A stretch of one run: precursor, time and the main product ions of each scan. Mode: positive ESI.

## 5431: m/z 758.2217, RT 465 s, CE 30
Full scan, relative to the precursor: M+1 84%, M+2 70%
52.9261/20
101.1383/22
213.8975/100
296.3429/26
299.0608/31
302.7882/37

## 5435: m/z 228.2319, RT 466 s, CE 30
83.0818/9
101.1196/10
149.0594/13
205.0394/23
214.8247/37
228.2317/100

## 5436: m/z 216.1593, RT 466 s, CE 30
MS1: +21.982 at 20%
181.1224/33
193.0219/100
199.0963/21

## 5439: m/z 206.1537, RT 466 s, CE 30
50.0345/6
51.0128/7
75.0365/6
93.8844/6
183.0376/8
196.0714/6
200.1364/6
206.1537/100

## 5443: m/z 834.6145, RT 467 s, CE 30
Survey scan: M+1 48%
202.0636/28
214.9513/100
222.8711/28
347.8467/28
462.4924/30
613.0601/35
743.9818/38

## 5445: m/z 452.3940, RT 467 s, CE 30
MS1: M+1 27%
58.0501/60
71.0826/69
108.0290/61
133.0859/100
160.8415/68
188.0704/59
196.0212/67
209.1699/62
228.1860/69
297.8095/65
302.7920/88
312.0560/79
345.2972/69
353.8220/66

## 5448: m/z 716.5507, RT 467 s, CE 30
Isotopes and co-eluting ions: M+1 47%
89.0600/42
133.0856/54
158.0679/33
222.2729/36
262.7572/33
302.7987/100
473.9461/30
526.7975/38
657.2189/35
701.1467/49
704.2855/39

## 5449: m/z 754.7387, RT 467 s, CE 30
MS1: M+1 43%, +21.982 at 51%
83.8827/69
86.0234/63
89.1211/58
183.7818/63
302.7849/100

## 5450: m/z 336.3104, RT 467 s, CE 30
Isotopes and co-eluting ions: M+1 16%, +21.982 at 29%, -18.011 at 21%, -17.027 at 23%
85.0766/25
137.9864/28
231.8085/25
251.9445/26
270.1345/31
298.1567/31
302.7852/100
306.2632/26

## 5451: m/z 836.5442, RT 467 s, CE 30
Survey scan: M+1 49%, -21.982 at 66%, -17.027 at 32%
89.0470/81
111.8433/75
210.8229/78
302.7976/100
322.8416/75
331.0576/89
408.2931/86
531.2617/93

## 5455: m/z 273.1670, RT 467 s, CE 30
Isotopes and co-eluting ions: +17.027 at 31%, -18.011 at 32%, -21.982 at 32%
62.0271/16
212.1186/70
212.1309/22
214.8895/14
217.0037/13
255.1741/23
273.1676/100

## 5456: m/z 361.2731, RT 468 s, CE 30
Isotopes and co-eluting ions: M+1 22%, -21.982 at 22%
61.9867/83
76.0803/67
86.9733/69
174.7885/68
278.2618/92
294.3247/64
302.7920/100
342.3194/67
348.2994/71

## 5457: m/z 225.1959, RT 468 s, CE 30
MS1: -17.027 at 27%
58.9015/15
95.0856/19
96.8764/18
100.1124/21
107.0442/16
141.1234/19
144.0596/18
165.0904/23
225.1950/100

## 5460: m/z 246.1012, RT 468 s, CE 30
62.0440/39
84.8995/38
84.9600/100
96.0555/38
125.9864/51
139.8893/38
142.9980/37
187.0966/44
199.1569/38
201.8698/34

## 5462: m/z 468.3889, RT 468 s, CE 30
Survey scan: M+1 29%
56.0235/72
183.8741/91
246.1856/84
264.7890/98
363.9465/92
374.7435/98
425.3508/100

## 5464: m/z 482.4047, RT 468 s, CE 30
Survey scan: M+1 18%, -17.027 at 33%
57.0482/26
73.9565/34
89.0599/100
133.0855/66
226.7575/29
294.0402/28
302.7939/48

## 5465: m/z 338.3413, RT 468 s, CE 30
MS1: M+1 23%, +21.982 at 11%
124.1258/76
138.1404/83
171.1385/84
290.8689/71
302.7849/100

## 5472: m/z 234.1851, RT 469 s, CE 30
73.0290/16
105.8802/12
181.8315/10
185.2183/11
188.0916/21
234.1850/100

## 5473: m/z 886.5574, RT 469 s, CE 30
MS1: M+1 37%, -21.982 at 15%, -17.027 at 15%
74.0113/65
77.9784/73
91.0633/65
140.0834/79
302.7868/100
569.8752/82
595.7299/81
752.7293/80
864.5214/90

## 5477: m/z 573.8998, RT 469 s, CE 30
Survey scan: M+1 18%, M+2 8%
116.1538/74
158.1500/64
233.1387/77
302.7880/100
331.9029/70
377.7839/67
414.1275/70
444.0248/80

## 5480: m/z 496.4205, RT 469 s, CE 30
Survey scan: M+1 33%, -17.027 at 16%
60.0189/25
64.0579/22
82.8976/23
89.0601/63
100.0049/24
133.0857/47
134.8647/22
173.2208/28
224.1192/23
244.7903/25
257.9869/22
302.7922/100

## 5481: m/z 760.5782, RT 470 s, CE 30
58.0698/31
73.8806/32
81.0766/33
89.0600/52
122.0676/48
249.9702/39
255.7983/37
280.1368/41
384.3239/100
686.5311/40
695.5190/40

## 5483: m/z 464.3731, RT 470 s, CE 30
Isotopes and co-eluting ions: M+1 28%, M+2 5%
69.9914/38
145.0846/33
150.1949/34
183.9880/32
194.8814/39
214.9817/56
214.9929/100
217.8501/33
313.1772/35

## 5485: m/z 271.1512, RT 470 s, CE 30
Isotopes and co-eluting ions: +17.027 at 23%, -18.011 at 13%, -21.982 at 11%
52.9551/38
111.0474/44
271.1518/100

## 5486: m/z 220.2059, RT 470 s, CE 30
50.9989/9
67.9205/10
78.9411/8
89.0857/8
144.0922/8
198.1587/9
210.8357/11
211.9835/9
220.2055/100

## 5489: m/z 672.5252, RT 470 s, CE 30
62.0018/67
89.0599/100
113.9242/42
133.0855/84
213.0623/48
339.9916/40
401.6983/51
425.0280/46
461.9977/49
462.2692/47
584.0383/50

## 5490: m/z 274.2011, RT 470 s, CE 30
92.0084/61
163.0399/60
215.0461/93
215.0577/100
233.0781/62

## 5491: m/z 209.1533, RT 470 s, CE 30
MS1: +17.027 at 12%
57.8947/26
61.9866/28
78.9116/26
84.9599/33
108.0030/25
140.8911/30
153.9976/22
184.7812/22
209.1529/100

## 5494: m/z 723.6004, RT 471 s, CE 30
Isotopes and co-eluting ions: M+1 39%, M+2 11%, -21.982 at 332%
60.9899/8
62.0084/8
98.9148/6
128.1282/6
166.8145/8
169.7906/7
184.0733/10
192.1636/7
211.8691/6
282.0463/7
302.7872/29
329.9901/7
462.6545/8
512.7667/7
700.9664/8
723.5997/100

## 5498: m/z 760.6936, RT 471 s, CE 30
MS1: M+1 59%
62.0352/18
133.0858/13
192.9429/13
211.8691/100
229.1802/14
268.7218/13
302.7914/28
302.9238/13
324.8469/14
343.2935/14
384.3248/43
529.2007/16

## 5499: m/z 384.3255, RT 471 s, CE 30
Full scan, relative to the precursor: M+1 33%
83.0776/29
117.0699/28
156.1823/32
214.8848/100
214.8956/34
221.8443/39
261.3043/26
284.2288/28
300.0957/30
302.7899/41
356.1880/30

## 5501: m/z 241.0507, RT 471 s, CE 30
55.8995/18
57.9761/21
58.9777/18
90.0965/21
119.1091/20
177.0083/43
241.0501/100

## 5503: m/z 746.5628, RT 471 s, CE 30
77.9696/4
89.0601/10
98.0871/4
112.9630/4
133.0856/11
302.7815/10
302.8016/8
355.2987/13
384.2987/7
384.3254/100
401.3522/36
530.9334/5

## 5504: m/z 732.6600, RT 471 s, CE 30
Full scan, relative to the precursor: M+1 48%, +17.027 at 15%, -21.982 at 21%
89.0601/100
94.1304/41
104.9623/46
180.8824/45
267.9205/48
302.7867/50
311.1917/41
384.3253/46
564.5234/44
601.2246/41
632.9186/43

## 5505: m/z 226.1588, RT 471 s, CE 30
52.9267/9
99.8610/12
141.9544/10
161.9693/14
199.8652/12
202.9132/11
226.1586/100

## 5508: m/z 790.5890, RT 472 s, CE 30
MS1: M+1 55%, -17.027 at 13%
70.0705/63
89.0601/93
92.0329/58
279.6972/72
302.7858/100

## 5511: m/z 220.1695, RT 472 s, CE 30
119.0851/11
171.8898/9
220.1691/100

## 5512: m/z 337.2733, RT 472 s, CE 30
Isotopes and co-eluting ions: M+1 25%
139.0594/65
169.1855/75
202.0838/69
254.2428/78
302.7931/100

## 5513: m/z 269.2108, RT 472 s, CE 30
61.9958/62
115.0116/40
134.8540/41
150.0215/43
177.0093/48
194.0586/37
213.8080/100
213.8200/68

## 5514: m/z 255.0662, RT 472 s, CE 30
50.9781/38
61.9932/40
65.0314/38
100.9272/37
123.9043/42
141.0094/39
158.8093/44
203.1618/43
255.0659/100

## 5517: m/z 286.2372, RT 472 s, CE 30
61.9240/17
191.2303/22
213.2289/100
251.2001/21
269.1651/16

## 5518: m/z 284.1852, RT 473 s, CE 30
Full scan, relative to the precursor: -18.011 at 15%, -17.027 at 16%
60.9790/76
145.0531/72
200.0348/87
223.9928/100

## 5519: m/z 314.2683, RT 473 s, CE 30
58.9772/69
62.0006/76
87.0224/62
89.0499/68
90.0667/72
302.7956/100

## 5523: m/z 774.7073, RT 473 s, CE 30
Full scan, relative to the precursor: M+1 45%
74.0970/100
169.8059/14
184.0736/22
214.9236/14
310.7298/14
384.3239/27
504.8976/15
766.4043/17

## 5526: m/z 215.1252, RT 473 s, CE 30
83.9314/12
97.0745/12
192.0275/15
215.1254/100

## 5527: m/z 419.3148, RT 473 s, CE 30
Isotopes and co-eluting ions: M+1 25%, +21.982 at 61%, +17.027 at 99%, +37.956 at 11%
60.0055/48
62.0510/63
149.0231/100
150.8408/40
159.0352/43
166.1217/46
184.8729/47
224.8977/43
302.7856/70
302.8017/56
303.0545/52
308.9353/51
350.1958/49

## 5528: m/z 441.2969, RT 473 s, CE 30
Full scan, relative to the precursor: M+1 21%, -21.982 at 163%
76.0402/65
104.9758/70
113.9927/75
131.0738/64
302.7972/100
396.7241/78
400.9992/90
433.1431/82

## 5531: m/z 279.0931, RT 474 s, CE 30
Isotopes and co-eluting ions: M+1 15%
62.0504/7
64.9127/5
149.0231/12
168.8728/5
219.0572/6
230.2163/5
279.0930/100

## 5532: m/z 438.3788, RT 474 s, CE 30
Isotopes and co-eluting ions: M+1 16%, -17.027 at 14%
64.9347/23
117.8510/31
133.0858/63
152.8842/23
215.1539/100
302.7935/28
361.2781/27

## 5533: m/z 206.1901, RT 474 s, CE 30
50.0384/8
57.0493/10
62.0728/9
65.9976/7
73.0289/14
87.0969/9
121.0550/9
183.0377/15
206.1901/100

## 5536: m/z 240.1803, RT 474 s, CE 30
73.0290/83
89.0601/100
110.8989/43
133.0856/62
195.1223/100
209.7604/46
214.8740/43
217.0391/46
234.2364/47

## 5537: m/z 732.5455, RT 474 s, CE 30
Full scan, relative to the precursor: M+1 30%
89.0598/42
119.9868/21
125.1313/21
133.0856/33
173.8665/22
184.0731/27
214.8975/100
279.0592/23
281.0830/22
302.7868/31
438.4936/25
522.2271/23
594.0634/26
596.8348/25
596.8964/25

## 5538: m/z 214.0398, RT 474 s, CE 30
50.9624/13
54.9883/12
62.0204/12
62.0711/14
176.0240/12
191.0237/100
214.0397/18

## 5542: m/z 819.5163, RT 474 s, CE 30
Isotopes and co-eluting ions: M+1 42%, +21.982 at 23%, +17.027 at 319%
62.0131/17
89.9937/18
107.1279/15
178.0133/15
180.0496/16
212.7831/100
302.7924/28
405.4804/17
445.2654/19
624.6923/16

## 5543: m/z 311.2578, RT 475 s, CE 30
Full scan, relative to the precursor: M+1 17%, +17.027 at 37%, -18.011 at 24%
66.0290/91
104.0279/85
215.7833/90
221.9329/90
276.7634/100

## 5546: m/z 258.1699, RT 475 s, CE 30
64.6017/28
68.6220/33
77.8125/28
83.3475/30
101.6965/31
112.2278/29
129.4748/32
134.3902/28
202.2707/29
204.7622/35
214.7751/100
235.0501/46

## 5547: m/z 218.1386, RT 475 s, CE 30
61.9827/34
93.9149/43
112.0445/33
151.0753/100
188.9079/31
214.9477/68
214.9595/45

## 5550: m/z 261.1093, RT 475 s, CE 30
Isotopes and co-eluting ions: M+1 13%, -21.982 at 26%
52.4578/30
58.5585/29
62.1342/65
62.8713/26
77.8850/25
94.6860/26
130.6221/35
194.4395/31
210.7038/28
261.1098/100

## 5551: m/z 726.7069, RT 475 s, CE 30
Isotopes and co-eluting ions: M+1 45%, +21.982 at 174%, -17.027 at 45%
184.0732/64
187.9853/24
211.0242/27
212.8670/24
286.0636/23
302.7942/100
342.9638/28
381.3823/51
384.3216/26
571.6034/24
648.2822/24
701.4148/27

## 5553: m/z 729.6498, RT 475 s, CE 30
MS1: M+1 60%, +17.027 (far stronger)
51.9173/86
73.8805/92
89.1247/76
264.0747/87
302.7921/100
407.0431/98
412.3558/99
431.0395/95
708.8472/99

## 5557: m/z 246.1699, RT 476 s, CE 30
64.9097/42
84.9602/100
97.9637/39
98.9122/39
102.0669/44
106.1232/43
169.0860/53
171.1768/42
189.2159/49
219.9285/44

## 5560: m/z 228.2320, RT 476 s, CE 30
80.0498/10
85.0683/11
125.9862/12
138.9175/9
149.0595/25
182.1541/10
228.2318/100

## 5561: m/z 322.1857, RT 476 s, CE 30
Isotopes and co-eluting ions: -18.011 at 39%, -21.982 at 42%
122.1497/21
171.1375/33
199.9293/24
302.7866/100

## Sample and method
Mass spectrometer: Thermo Q Exactive HF-X Orbitrap
Method: data-dependent MS2, positive mode
Run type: pooled QC
Sample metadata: chromatography: Reversed phase; Thermo Accucore C30 (150 x 2.1mm,2.6um); material: Hep3B Cells
Dataset: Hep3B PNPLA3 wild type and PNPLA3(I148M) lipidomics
